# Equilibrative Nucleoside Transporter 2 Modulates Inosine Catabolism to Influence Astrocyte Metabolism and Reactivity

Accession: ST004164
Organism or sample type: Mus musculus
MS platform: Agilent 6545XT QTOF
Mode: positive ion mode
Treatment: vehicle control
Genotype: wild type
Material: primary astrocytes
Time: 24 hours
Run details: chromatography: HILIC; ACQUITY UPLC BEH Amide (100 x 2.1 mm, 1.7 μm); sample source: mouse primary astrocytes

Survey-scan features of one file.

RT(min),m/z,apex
14.79,146.925,3.3e2
14.79,74.096,3.2e2
14.79,241.002,3.0e2
14.83,174.160,2.6e2
14.84,143.154,3.0e2
14.84,126.021,2.9e2
14.84,96.080,4.9e2
14.84,101.008,4.4e2
14.84,99.972,3.9e2
14.84,393.285,3.2e2
14.84,421.327,2.7e2
14.89,117.110,2.5e2
14.89,77.038,3.0e2
14.90,104.071,3.3e2
14.92,99.978,3.5e2
14.93,115.076,4.2e2
14.93,152.070,3.9e2
14.93,139.075,3.5e2
14.94,55.054,2.7e2
14.94,183.101,2.5e2
14.95,70.065,3.7e2
14.97,288.288,3.4e2
14.97,399.346,3.2e2
14.98,109.100,3.3e2
15.00,421.328,2.9e2
15.04,93.070,2.8e2
15.04,184.180,2.8e2
15.06,234.917,3.6e2
15.07,91.054,2.8e2
15.07,82.914,2.4e2
15.08,74.096,2.6e2
15.10,222.112,3.7e2
15.10,139.094,3.4e2
15.10,126.021,3.3e2
15.14,143.018,5.0e2
15.14,169.085,3.8e2
15.17,102.968,3.2e2
15.18,74.096,3.7e2
15.18,146.925,2.4e2
15.20,112.095,4.3e2
